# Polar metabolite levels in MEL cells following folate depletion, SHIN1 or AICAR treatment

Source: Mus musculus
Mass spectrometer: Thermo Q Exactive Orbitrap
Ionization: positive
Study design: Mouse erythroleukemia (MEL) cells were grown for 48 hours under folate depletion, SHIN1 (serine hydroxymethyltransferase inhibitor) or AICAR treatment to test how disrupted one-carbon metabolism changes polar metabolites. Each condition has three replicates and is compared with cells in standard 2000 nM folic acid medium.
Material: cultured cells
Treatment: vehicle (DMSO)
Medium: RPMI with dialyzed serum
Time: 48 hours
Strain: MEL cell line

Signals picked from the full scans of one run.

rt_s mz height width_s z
398 136.087 4.6e5 4 -
398 126.066 4.6e5 6 -
398 112.051 4.2e5 27 -
398 138.066 3.9e5 6 -
398 95.060 3.8e5 37 -
398 304.150 3.7e5 3 -
398 128.082 3.7e5 9 -
398 152.082 3.2e5 4 -
399 123.055 2.4e6 17 1
399 230.102 1.8e6 22 -
399 214.083 1.7e6 17 1
399 236.064 1.6e6 16 1
399 196.072 5.3e5 17 -
399 102.058 4.1e5 9 -
399 167.045 3.0e5 19 -
399 263.050 3.0e5 13 -
401 119.082 2.6e6 46 -
401 224.113 2.1e6 17 1
401 263.124 3.1e5 19 -
402 206.103 4.0e5 26 -
402 246.109 3.1e5 47 -
404 149.024 1.0e6 160 1
404 158.154 8.5e5 49 -
405 161.092 1.2e6 26 -
405 177.087 1.0e6 17 -
405 214.091 8.6e5 97 -
405 232.108 6.8e5 17 -
405 246.095 6.2e5 16 -
405 174.088 3.0e5 23 -
408 218.103 3.2e5 38 -
409 247.129 1.1e6 16 -
409 318.130 8.2e5 19 1
409 180.051 3.4e5 15 -
411 201.051 1.1e6 42 -
411 305.135 8.8e5 27 -
414 146.045 2.5e6 16 1
414 213.099 1.4e6 104 -
414 205.082 9.3e5 19 -
414 186.037 4.6e5 10 -
414 153.027 3.4e5 13 -
414 227.064 3.0e5 15 -
415 202.083 1.1e6 17 -
415 172.108 1.1e6 25 -
415 224.064 8.6e5 18 -
415 184.072 8.0e5 18 -
415 164.056 7.1e5 17 -
415 199.083 6.7e5 15 -
420 230.187 3.7e5 10 -
420 276.119 4.9e5 14 1
421 125.035 1.0e6 16 -
421 190.083 8.5e5 14 -
422 367.086 1.3e6 10 1
422 283.213 4.2e5 11 1
423 292.114 2.6e6 17 1
423 329.096 1.9e6 22 1
423 240.109 1.3e6 22 1
423 211.012 9.5e5 17 -
423 234.077 8.8e5 39 1
423 191.103 8.5e5 53 -
423 198.124 4.2e5 23 -
423 129.102 3.9e5 17 -
423 158.165 3.8e5 45 -
426 118.050 1.9e6 13 -
426 168.069 1.5e6 30 -
426 136.061 1.5e6 15 -
426 260.124 7.1e5 21 1
426 158.043 6.6e5 9 -
426 240.034 6.5e5 13 -
426 296.149 4.9e5 10 -
426 262.092 4.8e5 28 1
426 214.032 3.8e5 31 -
426 271.128 3.6e5 13 -
426 128.954 3.3e5 30 -
428 73.076 5.7e5 7 -
430 288.119 9.3e5 13 1
430 231.145 5.9e5 18 -
430 168.077 5.1e5 16 -
430 286.661 3.2e5 8 -
433 245.234 6.4e5 21 -
433 129.139 4.2e5 22 -
433 198.088 3.9e5 18 -
433 361.124 3.8e5 14 1
435 181.029 7.5e5 19 -
435 116.037 5.8e5 9 -
435 291.071 4.9e5 13 -
435 140.002 4.9e5 20 -
436 257.149 3.0e5 19 -
437 77.091 2.4e6 18 -
437 261.072 2.4e6 23 1
437 284.077 1.9e6 9 -
437 242.114 1.8e6 9 -
437 331.064 1.4e6 10 1
437 310.113 1.3e6 9 1
437 283.132 1.2e6 17 1
437 239.106 1.2e6 11 -
437 293.075 9.6e5 9 -
437 165.051 8.1e5 22 -
437 213.087 7.2e5 14 -
437 354.169 6.1e5 8 1
437 241.117 5.4e5 18 -
437 371.193 4.7e5 7 -
437 275.124 3.7e5 10 -
437 248.113 3.4e5 21 -
437 183.029 3.2e5 16 -
437 308.098 3.0e5 10 -
438 411.125 2.9e5 7 -
440 244.094 2.5e6 11 -
440 293.098 2.5e6 10 1
440 211.022 2.3e6 9 -
440 204.051 2.2e6 9 -
440 117.068 2.0e6 11 -
440 190.108 1.9e6 11 -
440 214.083 1.7e6 9 -
440 352.124 1.6e6 8 1
440 289.103 1.4e6 7 1
440 186.040 1.3e6 9 -
440 194.049 1.3e6 11 -
440 206.066 1.3e6 7 -
440 116.065 1.2e6 21 -
440 187.108 1.2e6 14 -
440 205.082 1.2e6 11 -
440 319.114 1.1e6 8 1
440 143.034 1.0e6 7 -
440 424.145 1.0e6 10 1
440 376.135 1.0e6 5 1
440 193.083 8.6e5 11 -
440 252.072 8.4e5 6 -
440 171.040 8.3e5 14 -
440 304.150 7.9e5 6 -
440 297.093 7.8e5 5 -
440 467.188 7.5e5 7 1
440 220.045 7.5e5 11 -
440 287.088 7.3e5 10 -
440 234.061 7.1e5 11 -
440 320.145 7.0e5 5 -
440 247.043 6.9e5 9 -
440 172.024 6.8e5 9 -
440 139.050 6.8e5 11 -
440 367.135 6.6e5 7 -
440 170.093 6.3e5 18 -
440 261.145 6.0e5 6 -
440 333.093 5.9e5 11 1
440 215.067 5.9e5 14 -
440 268.103 5.7e5 8 -
440 207.050 5.6e5 9 -
440 266.087 5.6e5 10 -
440 374.107 5.4e5 5 -
440 233.004 5.3e5 14 -
440 286.104 5.3e5 10 -
440 305.098 5.2e5 11 -
440 277.103 5.2e5 6 -
440 134.045 5.2e5 11 -
440 171.029 5.1e5 11 -
440 324.093 5.0e5 8 -
440 353.119 5.0e5 7 -
440 123.097 5.0e5 16 -
440 245.077 4.9e5 14 -
440 298.113 4.9e5 7 -
440 208.082 4.8e5 9 -
440 259.093 4.6e5 11 -
440 335.108 4.2e5 9 -
440 334.113 4.2e5 7 -
440 291.083 4.1e5 9 -
440 233.077 4.1e5 14 -
440 292.103 4.0e5 8 -
440 188.056 4.0e5 14 -
440 316.103 3.8e5 7 -
440 214.071 3.7e5 9 -
440 257.077 3.7e5 8 -
440 346.076 3.7e5 9 -
440 296.098 3.6e5 9 -
440 474.124 3.5e5 9 -
440 288.071 3.5e5 8 -
440 109.040 3.5e5 9 -
440 274.099 3.4e5 6 -
440 243.098 3.4e5 16 -
440 301.128 3.4e5 5 -
440 315.082 3.3e5 11 -
440 351.104 3.3e5 6 1
440 272.089 3.3e5 8 -
440 375.103 3.3e5 6 -
440 338.108 3.3e5 7 -
440 272.124 3.2e5 8 -
440 392.119 3.1e5 7 -
440 243.061 3.1e5 16 -
440 262.056 3.1e5 13 -
440 263.104 3.0e5 6 -
440 273.072 2.9e5 13 -
440 276.071 2.9e5 13 -
440 333.129 2.9e5 6 -
441 294.082 8.3e5 9 -
442 306.082 2.2e6 9 1
442 200.017 2.1e6 11 -
442 134.061 2.0e6 9 -
442 116.076 1.7e6 16 -
442 116.104 1.6e6 21 -
442 117.018 1.2e6 11 -
442 118.077 8.5e5 18 -
442 158.045 7.4e5 16 -
442 205.064 6.4e5 16 -
442 116.059 5.3e5 14 -
442 224.113 5.2e5 11 -
442 185.080 4.7e5 9 -
442 290.135 3.6e5 11 -
442 111.019 3.4e5 9 -
442 170.045 2.9e5 14 -
444 421.146 8.0e5 9 -
444 446.141 6.7e5 8 1
444 116.079 6.5e5 18 -
444 285.072 6.2e5 10 -
444 348.104 6.1e5 11 1
444 121.088 5.6e5 14 -
444 122.089 5.4e5 11 -
444 304.066 4.0e5 9 -
444 132.029 2.9e5 14 -
445 331.077 6.8e5 10 1
446 75.076 2.2e6 18 -
446 143.045 1.2e6 16 -
446 161.056 1.1e6 11 -
446 337.161 9.4e5 23 1
446 221.999 5.7e5 11 -
446 276.119 4.2e5 9 -
446 237.148 3.4e5 14 -
446 372.056 3.2e5 9 -
447 298.128 7.3e5 9 -
447 390.067 4.5e5 11 1
449 74.097 1.6e6 23 -
449 231.134 1.6e6 16 -
449 116.078 1.4e6 14 -
449 194.103 1.4e6 14 -
449 354.202 5.9e5 24 1
449 469.167 3.6e5 16 -
449 359.072 2.9e5 15 -
451 241.155 2.7e6 21 1
451 173.056 1.3e6 18 -
451 327.159 7.5e5 18 -
451 144.982 5.9e5 34 -
451 217.119 5.3e5 21 -
451 134.081 4.3e5 18 -
451 215.103 3.1e5 18 -
453 202.083 6.9e5 14 -
455 378.140 2.0e6 13 1
455 122.081 1.8e6 9 -
455 113.035 1.6e6 11 -
455 143.082 1.5e6 16 -
455 786.165 1.1e6 11 1
455 229.082 1.1e6 23 -
455 189.124 1.1e6 14 -
455 203.067 9.2e5 14 -
455 269.075 9.2e5 11 1
455 276.196 6.6e5 59 1
455 301.055 6.1e5 10 1
455 184.061 6.0e5 16 -
455 343.234 4.1e5 14 1
455 95.024 3.9e5 11 -
455 248.090 3.8e5 11 -
455 392.059 3.6e5 39 -
455 237.027 3.1e5 14 -
455 211.072 3.0e5 16 -
455 115.039 3.0e5 18 -
457 366.096 1.1e6 14 1
458 191.105 2.4e6 11 -
458 130.068 1.6e6 11 -
458 245.066 1.3e6 21 -
458 187.072 1.3e6 16 -
458 127.076 9.4e5 14 -
458 119.049 8.9e5 14 -
458 147.044 8.7e5 14 -
458 150.076 8.5e5 18 -
458 169.061 6.4e5 18 -
458 166.058 6.1e5 14 -
458 173.082 4.2e5 16 -
458 155.093 3.1e5 14 -
458 413.199 2.9e5 10 -
460 123.044 1.9e6 14 -
460 89.035 1.6e6 7 -
460 156.074 9.6e5 11 -
460 323.109 8.8e5 8 1
460 322.077 7.1e5 39 -
460 264.080 5.9e5 17 -
460 229.155 5.1e5 18 -
460 454.178 5.0e5 8 -
460 144.096 3.8e5 11 -
460 444.151 3.6e5 8 1
460 285.058 3.3e5 16 -
460 383.116 3.2e5 10 -
461 399.147 2.4e6 9 1
461 389.119 1.7e6 9 1
462 238.073 1.8e6 18 -
462 235.039 1.5e6 14 -
462 175.072 1.1e6 21 -
462 268.085 1.0e6 10 1
462 232.082 7.0e5 18 -
462 150.998 4.7e5 16 -
462 210.097 4.1e5 14 -
462 254.033 4.0e5 10 -
465 153.066 1.0e6 16 -
465 214.083 8.0e5 18 -
465 146.081 6.2e5 14 -
465 119.034 5.7e5 21 -
465 243.028 4.1e5 14 -
465 237.077 3.8e5 18 -
465 255.017 3.3e5 11 -
465 262.092 3.2e5 22 -
465 163.006 3.1e5 11 -
466 404.149 3.7e5 15 1
466 280.136 3.0e5 14 -
467 144.029 2.2e6 16 -
467 336.093 1.3e6 23 1
467 328.124 1.2e6 14 1
467 246.001 9.2e5 16 -
467 232.129 7.6e5 27 -
467 162.040 7.4e5 18 -
467 327.103 6.4e5 11 -
467 233.113 5.7e5 25 -
467 218.066 5.3e5 34 -
467 330.093 5.2e5 17 1
467 311.109 5.1e5 14 -
467 316.066 5.0e5 14 1
467 422.160 4.0e5 31 1
467 138.055 3.9e5 37 -
467 188.092 3.6e5 16 -
467 170.081 3.4e5 14 -
467 786.601 3.4e5 68 -
467 254.075 3.0e5 18 -
468 369.114 1.8e6 14 -
468 362.072 3.3e5 11 -
469 106.086 1.8e6 16 -
469 200.103 1.1e6 23 -
469 296.098 1.1e6 15 1
469 374.070 1.0e6 13 1
469 234.097 7.8e5 16 1
469 242.030 3.3e5 14 -
469 746.606 3.2e5 59 -
469 407.093 3.0e5 13 -
470 294.082 1.5e6 15 -
470 390.067 3.6e5 14 1
471 154.057 2.6e6 14 -
471 257.027 2.0e6 18 1
471 252.072 1.8e6 14 1
471 298.056 1.0e6 14 -
471 201.040 9.0e5 14 -
471 266.087 8.4e5 14 1
471 231.050 5.0e5 11 -
471 89.032 4.6e5 14 -
471 354.043 4.3e5 22 -
471 235.129 3.9e5 14 -
471 235.045 3.6e5 18 -
473 349.088 2.0e6 23 1
474 152.048 1.0e6 212 -
474 332.061 9.3e5 25 1
474 118.066 7.5e5 57 -
474 90.032 5.8e5 16 -
474 186.160 5.3e5 32 -
474 128.107 4.6e5 52 -
474 204.098 4.3e5 18 -
474 158.154 3.9e5 55 -
474 267.038 3.8e5 9 -
474 246.108 3.3e5 25 -
474 83.060 3.3e5 18 -
476 111.017 6.2e5 18 -
476 279.159 4.2e5 54 -
478 295.088 3.3e5 16 -
481 117.066 1.5e6 27 -
481 146.165 1.2e6 25 -
481 261.083 1.2e6 9 1
481 201.087 1.1e6 21 -
481 202.071 7.8e5 21 -
481 236.014 6.9e5 23 -
481 222.043 5.5e5 30 -
481 255.098 4.5e5 9 -
481 239.078 3.9e5 23 -
481 417.210 3.6e5 10 1
481 218.114 3.4e5 21 -
481 371.113 3.1e5 10 1
481 245.234 2.9e5 25 -
483 385.129 1.9e6 11 1
483 205.082 1.2e6 23 -
483 147.023 8.9e5 16 -
483 212.056 8.6e5 11 -
483 230.114 8.4e5 18 -
483 186.076 8.4e5 39 -
483 244.080 7.6e5 21 -
483 317.098 7.4e5 11 -
483 228.196 7.2e5 55 -
483 246.097 7.2e5 14 -
483 333.093 6.5e5 21 1
483 136.062 6.2e5 34 -
483 144.066 6.2e5 75 -
483 163.072 5.0e5 21 -
483 245.077 4.7e5 68 -
483 73.076 3.3e5 7 -
483 124.087 3.3e5 55 -
483 261.144 3.2e5 19 -
483 119.082 3.1e5 41 -
484 276.119 4.3e5 11 -
485 195.038 2.1e6 14 -
485 252.108 9.7e5 11 1
485 243.098 8.9e5 16 -
485 200.017 7.4e5 39 -
